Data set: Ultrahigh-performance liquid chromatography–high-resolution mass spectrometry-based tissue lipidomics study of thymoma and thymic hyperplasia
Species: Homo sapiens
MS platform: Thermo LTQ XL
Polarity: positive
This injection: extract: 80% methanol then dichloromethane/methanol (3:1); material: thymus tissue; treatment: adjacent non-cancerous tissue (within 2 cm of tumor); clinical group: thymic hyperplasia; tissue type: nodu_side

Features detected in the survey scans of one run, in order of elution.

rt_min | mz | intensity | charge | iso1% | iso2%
1.85 | 127.086 | 1.8e3 | - | - | -
1.85 | 179.064 | 1.6e3 | - | - | -
1.85 | 174.113 | 1.4e3 | - | - | -
1.87 | 156.150 | 3.0e3 | - | - | -
1.87 | 225.196 | 1.6e3 | - | - | -
1.87 | 215.993 | 1.4e3 | - | - | -
1.88 | 160.181 | 2.0e3 | - | - | -
1.88 | 161.107 | 1.9e3 | - | - | -
1.88 | 229.200 | 1.7e3 | - | - | -
1.90 | 124.058 | 1.8e3 | - | - | -
1.90 | 160.133 | 1.7e3 | - | - | -
1.90 | 142.086 | 1.4e3 | - | - | -
1.92 | 200.095 | 4.2e3 | - | - | -
1.92 | 256.176 | 3.6e3 | - | - | -
1.92 | 294.982 | 2.8e3 | - | - | -
1.92 | 238.051 | 1.7e3 | - | - | -
1.92 | 429.431 | 1.7e3 | - | - | -
1.94 | 205.086 | 2.3e3 | - | - | -
1.94 | 362.151 | 1.8e3 | - | - | -
1.94 | 336.311 | 1.7e3 | - | - | -
1.94 | 429.426 | 1.7e3 | - | - | -
1.96 | 966.151 | 2.1e3 | - | - | -
1.96 | 302.306 | 2.1e3 | - | - | -
1.96 | 272.259 | 1.9e3 | - | - | -
1.96 | 112.075 | 1.4e3 | - | - | -
1.98 | 168.016 | 4.2e3 | - | - | -
1.98 | 151.062 | 2.8e3 | - | - | -
1.98 | 255.944 | 2.2e3 | - | - | -
1.98 | 127.123 | 2.0e3 | - | - | -
2.00 | 232.050 | 2.5e3 | - | - | -
2.00 | 110.008 | 2.4e3 | - | - | -
2.00 | 112.095 | 2.0e3 | - | - | -
2.00 | 388.253 | 1.8e3 | - | - | -
2.00 | 216.160 | 1.5e3 | - | - | -
2.02 | 191.086 | 4.4e3 | - | - | -
2.02 | 296.259 | 1.7e3 | - | - | -
2.02 | 453.388 | 1.6e3 | - | - | -
2.03 | 188.128 | 1.9e3 | - | - | -
2.05 | 200.097 | 3.7e3 | - | - | -
2.05 | 151.097 | 3.2e3 | - | - | -
2.05 | 144.065 | 1.9e3 | - | - | -
2.05 | 243.989 | 1.4e3 | - | - | -
2.07 | 128.070 | 2.9e3 | - | - | -
2.07 | 800.371 | 2.1e3 | - | - | -
2.07 | 429.366 | 1.6e3 | - | - | -
2.09 | 325.220 | 1.6e3 | - | - | -
2.11 | 237.113 | 2.3e3 | - | - | -
2.11 | 385.338 | 2.3e3 | - | - | -
2.11 | 287.961 | 1.4e3 | - | - | -
2.11 | 104.126 | 1.4e3 | - | - | -
2.13 | 190.037 | 1.9e3 | - | - | -
2.13 | 487.039 | 1.9e3 | - | - | -
2.13 | 147.055 | 1.7e3 | - | - | -
2.13 | 432.279 | 1.4e3 | - | - | -
2.15 | 102.130 | 5.6e3 | - | - | -
2.15 | 171.069 | 2.2e3 | - | - | -
2.15 | 200.102 | 2.0e3 | - | - | -
2.15 | 278.997 | 1.5e3 | - | - | -
2.19 | 272.259 | 1.9e3 | - | - | -
2.19 | 158.097 | 1.6e3 | - | - | -
2.21 | 181.101 | 3.7e3 | - | - | -
2.21 | 152.071 | 3.5e3 | - | - | -
2.21 | 322.238 | 2.2e3 | - | - | -
2.21 | 966.188 | 2.1e3 | - | - | -
2.21 | 158.081 | 1.8e3 | - | - | -
2.21 | 860.900 | 1.7e3 | - | - | -
2.23 | 338.335 | 3.2e3 | - | - | -
2.23 | 339.334 | 1.7e3 | - | - | -
2.23 | 241.550 | 1.5e3 | - | - | -
2.24 | 384.356 | 6.6e3 | 1 | 32 | -
2.24 | 384.330 | 1.8e3 | - | - | -
2.24 | 334.112 | 1.6e3 | - | - | -
2.26 | 618.362 | 1.7e3 | - | - | -
2.26 | 137.107 | 1.5e3 | - | - | -
2.28 | 482.369 | 2.1e3 | - | - | -
2.28 | 257.110 | 1.9e3 | - | - | -
2.28 | 393.291 | 1.8e3 | - | - | -
2.28 | 315.493 | 1.5e3 | - | - | -
2.28 | 425.373 | 1.4e3 | - | - | -
2.30 | 160.133 | 1.7e3 | - | - | -
2.32 | 209.097 | 3.1e3 | - | - | -
2.32 | 229.200 | 1.8e3 | - | - | -
2.32 | 159.149 | 1.7e3 | - | - | -
2.34 | 171.067 | 3.4e3 | - | - | -
2.34 | 146.118 | 3.2e3 | - | - | -
2.34 | 966.204 | 1.9e3 | - | - | -
2.34 | 383.334 | 1.8e3 | - | - | -
2.34 | 237.088 | 1.5e3 | - | - | -
2.36 | 161.071 | 3.7e3 | - | - | -
2.36 | 385.342 | 2.3e3 | - | - | -
2.36 | 127.086 | 1.9e3 | - | - | -
2.36 | 239.148 | 1.8e3 | - | - | -
2.36 | 142.086 | 1.6e3 | - | - | -
2.36 | 155.129 | 1.5e3 | - | - | -
2.36 | 139.058 | 1.4e3 | - | - | -
2.38 | 198.227 | 6.3e3 | - | - | -
2.38 | 431.383 | 2.0e3 | - | - | -
2.38 | 145.108 | 1.9e3 | - | - | -
2.38 | 201.008 | 1.5e3 | - | - | -
2.38 | 191.023 | 1.4e3 | - | - | -
2.40 | 384.324 | 1.9e3 | - | - | -
2.40 | 209.097 | 1.9e3 | - | - | -
2.40 | 301.126 | 1.6e3 | - | - | -
2.40 | 131.162 | 1.4e3 | - | - | -
2.40 | 230.124 | 1.4e3 | - | - | -
2.41 | 384.334 | 4.6e3 | - | - | -
2.41 | 210.197 | 1.7e3 | - | - | -
2.41 | 366.971 | 1.5e3 | - | - | -
2.43 | 429.373 | 1.6e3 | - | - | -
2.43 | 370.295 | 1.5e3 | - | - | -
2.43 | 520.331 | 1.4e3 | - | - | -
2.45 | 684.202 | 2.3e3 | - | - | -
2.45 | 251.960 | 1.9e3 | - | - | -
2.45 | 298.347 | 1.8e3 | - | - | -
2.45 | 132.113 | 1.5e3 | - | - | -
2.47 | 334.908 | 2.5e3 | - | - | -
2.47 | 160.181 | 2.2e3 | - | - | -
2.47 | 618.371 | 1.4e3 | - | - | -
2.51 | 384.336 | 5.2e3 | - | - | -
2.51 | 429.391 | 4.8e3 | - | - | -
2.51 | 431.418 | 2.0e3 | - | - | -
2.53 | 144.982 | 2.8e3 | - | - | -
2.53 | 430.419 | 2.0e3 | - | - | -
2.53 | 237.088 | 1.7e3 | - | - | -
2.55 | 384.324 | 2.4e3 | - | - | -
2.55 | 339.330 | 1.6e3 | - | - | -
2.56 | 200.094 | 4.3e3 | - | - | -
2.56 | 429.429 | 3.3e3 | - | - | -
2.56 | 205.086 | 3.1e3 | - | - | -
2.56 | 432.279 | 1.7e3 | - | - | -
2.56 | 516.425 | 1.6e3 | - | - | -
2.56 | 890.250 | 1.4e3 | - | - | -
2.58 | 966.219 | 2.1e3 | - | - | -
2.58 | 198.148 | 1.8e3 | - | - | -
2.58 | 570.420 | 1.5e3 | - | - | -
2.60 | 221.061 | 2.0e3 | - | - | -
2.60 | 101.071 | 1.7e3 | - | - | -
2.60 | 326.378 | 1.5e3 | - | - | -
2.62 | 114.055 | 1.8e3 | - | - | -
2.64 | 188.128 | 2.3e3 | - | - | -
2.64 | 504.381 | 2.0e3 | - | - | -
2.64 | 296.258 | 1.7e3 | - | - | -
2.66 | 158.118 | 3.1e3 | - | - | -
2.66 | 338.321 | 2.4e3 | - | - | -
2.66 | 430.397 | 1.8e3 | - | - | -
2.66 | 336.217 | 1.6e3 | - | - | -
2.68 | 385.361 | 1.6e3 | - | - | -
2.68 | 190.106 | 1.5e3 | - | - | -
2.70 | 800.370 | 2.7e3 | - | - | -
2.70 | 592.434 | 1.5e3 | - | - | -
2.72 | 339.335 | 1.8e3 | - | - | -
2.72 | 476.306 | 1.6e3 | - | - | -
2.72 | 191.023 | 1.6e3 | - | - | -
2.73 | 200.095 | 3.7e3 | - | - | -
2.73 | 143.154 | 2.6e3 | - | - | -
2.73 | 816.873 | 2.0e3 | - | - | -
2.73 | 117.146 | 2.0e3 | - | - | -
2.73 | 325.065 | 1.8e3 | - | - | -
2.73 | 127.123 | 1.8e3 | - | - | -
2.73 | 156.138 | 1.8e3 | - | - | -
2.73 | 298.347 | 1.5e3 | - | - | -
2.75 | 338.323 | 3.3e3 | - | - | -
2.75 | 384.370 | 2.7e3 | - | - | -
2.75 | 216.160 | 2.0e3 | - | - | -
2.75 | 171.006 | 1.6e3 | - | - | -
2.75 | 384.401 | 1.5e3 | - | - | -
2.75 | 325.220 | 1.5e3 | - | - | -
2.75 | 134.002 | 1.4e3 | - | - | -
2.77 | 548.408 | 1.6e3 | - | - | -
2.77 | 239.148 | 1.5e3 | - | - | -
2.77 | 831.218 | 1.4e3 | - | - | -
2.79 | 139.058 | 1.7e3 | - | - | -
2.79 | 145.108 | 1.6e3 | - | - | -
2.79 | 215.994 | 1.5e3 | - | - | -
2.81 | 198.229 | 5.8e3 | - | - | -
2.81 | 966.193 | 2.2e3 | - | - | -
2.81 | 432.237 | 1.8e3 | - | - | -
2.81 | 272.938 | 1.8e3 | - | - | -
2.81 | 147.055 | 1.7e3 | - | - | -
2.83 | 384.336 | 7.3e3 | - | - | -
2.83 | 180.081 | 3.7e3 | - | - | -
2.83 | 200.091 | 3.4e3 | - | - | -
2.83 | 137.107 | 2.0e3 | - | - | -
2.85 | 504.381 | 2.1e3 | - | - | -
2.85 | 385.361 | 1.9e3 | - | - | -
2.85 | 153.033 | 1.7e3 | - | - | -
2.85 | 177.031 | 1.7e3 | - | - | -
2.85 | 177.037 | 1.6e3 | - | - | -
2.85 | 191.049 | 1.5e3 | - | - | -
2.85 | 144.983 | 1.5e3 | - | - | -
2.85 | 167.010 | 1.4e3 | - | - | -
2.86 | 237.088 | 1.7e3 | - | - | -
2.86 | 328.285 | 1.4e3 | - | - | -
2.88 | 142.050 | 1.8e3 | - | - | -
2.90 | 429.364 | 2.0e3 | - | - | -
2.90 | 801.866 | 1.8e3 | - | - | -
2.90 | 394.965 | 1.7e3 | - | - | -
2.92 | 139.058 | 1.8e3 | - | - | -
2.92 | 251.959 | 1.7e3 | - | - | -
2.92 | 336.311 | 1.7e3 | - | - | -
2.92 | 393.290 | 1.6e3 | - | - | -
2.92 | 139.086 | 1.6e3 | - | - | -
2.94 | 386.359 | 2.9e3 | - | - | -
2.94 | 385.340 | 2.4e3 | - | - | -
2.94 | 860.899 | 2.0e3 | - | - | -
2.94 | 301.126 | 1.5e3 | - | - | -
2.96 | 618.365 | 1.6e3 | - | - | -
2.98 | 455.419 | 1.9e3 | - | - | -
2.98 | 334.112 | 1.9e3 | - | - | -
2.98 | 132.113 | 1.4e3 | - | - | -
3.00 | 338.316 | 2.0e3 | - | - | -
3.00 | 172.097 | 1.7e3 | - | - | -
3.00 | 548.407 | 1.5e3 | - | - | -
3.01 | 139.050 | 4.6e3 | - | - | -
3.01 | 384.371 | 3.1e3 | - | - | -
3.01 | 384.324 | 2.7e3 | - | - | -
3.01 | 464.373 | 1.9e3 | - | - | -
3.01 | 160.133 | 1.9e3 | - | - | -
3.01 | 230.124 | 1.6e3 | - | - | -
3.03 | 200.099 | 3.9e3 | - | - | -
3.03 | 151.097 | 3.5e3 | - | - | -
3.03 | 385.340 | 2.9e3 | - | - | -
3.03 | 285.014 | 1.6e3 | - | - | -
3.05 | 102.126 | 6.9e3 | - | - | -
3.05 | 128.107 | 1.9e3 | - | - | -
3.05 | 486.470 | 1.8e3 | - | - | -
3.05 | 384.387 | 1.5e3 | - | - | -
3.05 | 112.075 | 1.5e3 | - | - | -
3.05 | 428.383 | 1.4e3 | - | - | -
3.07 | 201.008 | 2.4e3 | - | - | -
3.07 | 136.021 | 1.7e3 | - | - | -
3.07 | 278.997 | 1.4e3 | - | - | -
3.09 | 430.419 | 2.4e3 | - | - | -
3.09 | 398.987 | 1.9e3 | - | - | -
3.09 | 127.086 | 1.7e3 | - | - | -
3.09 | 385.360 | 1.6e3 | - | - | -
3.09 | 526.896 | 1.4e3 | - | - | -
3.09 | 471.379 | 1.4e3 | - | - | -
3.11 | 198.226 | 6.4e3 | - | - | -
3.11 | 200.097 | 4.6e3 | - | - | -
3.11 | 800.384 | 2.6e3 | - | - | -
3.11 | 966.229 | 2.1e3 | - | - | -
3.11 | 482.368 | 1.9e3 | - | - | -
3.11 | 150.112 | 1.8e3 | - | - | -
3.11 | 380.315 | 1.4e3 | - | - | -
3.13 | 460.355 | 1.7e3 | - | - | -
3.13 | 370.295 | 1.7e3 | - | - | -
3.13 | 618.387 | 1.6e3 | - | - | -
3.15 | 198.231 | 5.3e3 | - | - | -
3.15 | 102.124 | 3.9e3 | - | - | -
3.15 | 161.071 | 3.0e3 | - | - | -
3.15 | 429.450 | 1.9e3 | - | - | -
3.15 | 270.316 | 1.7e3 | - | - | -
3.16 | 124.087 | 1.6e3 | - | - | -
3.18 | 179.064 | 1.9e3 | - | - | -
3.18 | 432.414 | 1.5e3 | - | - | -
3.20 | 430.397 | 2.0e3 | - | - | -
3.20 | 239.148 | 1.9e3 | - | - | -
3.20 | 388.254 | 1.5e3 | - | - | -
3.22 | 429.438 | 3.7e3 | - | - | -
3.22 | 114.110 | 1.9e3 | - | - | -
3.24 | 429.376 | 3.2e3 | - | - | -
3.24 | 198.124 | 2.2e3 | - | - | -
3.24 | 105.069 | 1.7e3 | - | - | -
3.24 | 384.378 | 1.6e3 | - | - | -
3.24 | 444.398 | 1.5e3 | - | - | -
3.24 | 476.305 | 1.4e3 | - | - | -
3.24 | 504.970 | 1.4e3 | - | - | -
3.24 | 102.134 | 1.4e3 | - | - | -
3.28 | 428.384 | 1.6e3 | - | - | -
3.28 | 386.360 | 1.5e3 | - | - | -
3.29 | 144.983 | 2.8e3 | - | - | -
3.29 | 339.336 | 1.5e3 | - | - | -
3.31 | 174.113 | 2.1e3 | - | - | -
3.31 | 265.144 | 2.0e3 | - | - | -
3.31 | 114.055 | 1.8e3 | - | - | -
3.31 | 352.321 | 1.8e3 | - | - | -
3.33 | 310.311 | 1.6e3 | - | - | -
3.33 | 429.343 | 1.5e3 | - | - | -
3.35 | 338.323 | 3.2e3 | - | - | -
3.35 | 384.324 | 2.3e3 | - | - | -
3.35 | 101.107 | 1.5e3 | - | - | -
3.37 | 200.095 | 3.8e3 | - | - | -
3.37 | 431.418 | 2.6e3 | - | - | -
3.37 | 429.375 | 2.4e3 | - | - | -
3.37 | 159.149 | 2.1e3 | - | - | -
3.37 | 432.280 | 1.6e3 | - | - | -
3.37 | 112.050 | 1.4e3 | - | - | -
3.39 | 100.075 | 2.8e3 | - | - | -
3.39 | 430.419 | 2.4e3 | - | - | -
3.39 | 175.090 | 1.5e3 | - | - | -
3.39 | 191.049 | 1.5e3 | - | - | -
3.41 | 270.207 | 3.2e3 | - | - | -
3.41 | 151.097 | 2.6e3 | - | - | -
3.41 | 117.146 | 1.7e3 | - | - | -
3.41 | 190.106 | 1.5e3 | - | - | -
3.44 | 385.341 | 3.8e3 | - | - | -
3.44 | 159.113 | 2.8e3 | - | - | -
3.44 | 504.381 | 2.7e3 | - | - | -
3.44 | 151.061 | 2.5e3 | - | - | -
3.44 | 966.188 | 2.0e3 | - | - | -
3.44 | 384.315 | 1.8e3 | - | - | -
3.44 | 258.171 | 1.8e3 | - | - | -
3.46 | 325.221 | 2.0e3 | - | - | -
3.46 | 618.363 | 1.9e3 | - | - | -
3.46 | 243.989 | 1.5e3 | - | - | -
3.46 | 301.126 | 1.5e3 | - | - | -
3.46 | 132.065 | 1.4e3 | - | - | -
3.46 | 518.913 | 1.4e3 | - | - | -
3.48 | 339.335 | 2.3e3 | - | - | -
3.48 | 344.228 | 2.2e3 | - | - | -
3.48 | 792.887 | 1.6e3 | - | - | -
3.48 | 139.086 | 1.5e3 | - | - | -
3.50 | 384.330 | 5.0e3 | - | - | -
3.50 | 237.112 | 3.5e3 | - | - | -
3.52 | 152.071 | 3.1e3 | - | - | -
3.52 | 272.259 | 2.1e3 | - | - | -
3.52 | 398.987 | 1.7e3 | - | - | -
3.52 | 384.310 | 1.7e3 | - | - | -
3.52 | 425.373 | 1.5e3 | - | - | -
3.53 | 129.102 | 3.2e3 | - | - | -
3.53 | 429.366 | 2.6e3 | - | - | -
3.53 | 322.238 | 2.1e3 | - | - | -
3.53 | 460.355 | 1.4e3 | - | - | -
3.55 | 384.325 | 3.1e3 | - | - | -
3.55 | 136.061 | 2.4e3 | - | - | -
3.55 | 177.030 | 1.8e3 | - | - | -
3.55 | 150.112 | 1.4e3 | - | - | -
3.57 | 188.128 | 2.2e3 | - | - | -
3.57 | 904.923 | 2.1e3 | - | - | -
3.57 | 296.259 | 1.6e3 | - | - | -
3.57 | 336.311 | 1.5e3 | - | - | -
3.57 | 618.377 | 1.5e3 | - | - | -
3.57 | 153.033 | 1.5e3 | - | - | -
3.59 | 384.385 | 1.8e3 | - | - | -
3.59 | 919.600 | 1.6e3 | - | - | -
3.59 | 179.064 | 1.6e3 | - | - | -
3.59 | 384.393 | 1.5e3 | - | - | -
3.59 | 128.082 | 1.5e3 | - | - | -
3.63 | 196.154 | 2.5e3 | - | - | -
3.65 | 438.347 | 1.5e3 | - | - | -
3.67 | 430.397 | 2.3e3 | - | - | -
3.67 | 158.096 | 2.0e3 | - | - | -
3.67 | 274.257 | 1.8e3 | - | - | -
3.67 | 213.005 | 1.7e3 | - | - | -
3.67 | 142.050 | 1.6e3 | - | - | -
3.67 | 458.402 | 1.5e3 | - | - | -
3.67 | 241.555 | 1.4e3 | - | - | -
3.68 | 200.097 | 4.4e3 | - | - | -
3.68 | 174.113 | 1.7e3 | - | - | -
3.68 | 137.107 | 1.6e3 | - | - | -
3.70 | 172.076 | 1.7e3 | - | - | -
3.72 | 236.114 | 2.6e3 | - | - | -
3.72 | 354.337 | 2.0e3 | - | - | -
3.72 | 238.051 | 2.0e3 | - | - | -
3.72 | 147.055 | 2.0e3 | - | - | -
3.72 | 428.384 | 1.6e3 | - | - | -
3.72 | 177.038 | 1.6e3 | - | - | -
3.72 | 159.113 | 1.4e3 | - | - | -
3.72 | 476.305 | 1.4e3 | - | - | -
3.74 | 102.125 | 6.1e3 | - | - | -
3.74 | 384.365 | 4.1e3 | - | - | -
3.74 | 385.337 | 3.0e3 | - | - | -
3.74 | 384.372 | 2.4e3 | - | - | -
3.74 | 385.361 | 2.2e3 | - | - | -
3.74 | 429.367 | 2.2e3 | - | - | -
3.74 | 388.253 | 1.7e3 | - | - | -
3.74 | 384.401 | 1.6e3 | - | - | -
3.76 | 141.113 | 4.8e3 | - | - | -
3.76 | 200.098 | 4.8e3 | - | - | -
3.76 | 428.391 | 3.0e3 | - | - | -
3.76 | 800.381 | 2.7e3 | - | - | -
3.76 | 339.336 | 2.4e3 | - | - | -
3.76 | 684.202 | 2.2e3 | - | - | -
3.76 | 325.065 | 1.8e3 | - | - | -
3.76 | 216.160 | 1.6e3 | - | - | -
3.76 | 464.373 | 1.5e3 | - | - | -
3.76 | 315.503 | 1.4e3 | - | - | -
3.76 | 373.342 | 1.4e3 | - | - | -
3.78 | 194.118 | 6.2e3 | - | - | -
3.78 | 168.123 | 4.9e3 | - | - | -
3.78 | 128.107 | 2.3e3 | - | - | -
3.78 | 966.213 | 2.3e3 | - | - | -
3.78 | 158.081 | 1.7e3 | - | - | -
3.78 | 190.106 | 1.6e3 | - | - | -
3.78 | 198.144 | 1.4e3 | - | - | -
3.79 | 105.042 | 1.5e3 | - | - | -
3.79 | 114.110 | 1.4e3 | - | - | -
3.81 | 101.071 | 1.5e3 | - | - | -
3.85 | 323.176 | 2.3e3 | - | - | -
3.85 | 114.055 | 1.8e3 | - | - | -
3.87 | 237.088 | 1.8e3 | - | - | -
3.89 | 384.370 | 3.8e3 | - | - | -
3.89 | 137.107 | 1.9e3 | - | - | -
3.91 | 429.379 | 4.1e3 | - | - | -
3.91 | 385.342 | 4.1e3 | - | - | -
3.91 | 344.228 | 2.2e3 | - | - | -
3.91 | 487.039 | 2.2e3 | - | - | -
3.91 | 179.064 | 2.0e3 | - | - | -
3.91 | 117.146 | 1.8e3 | - | - | -
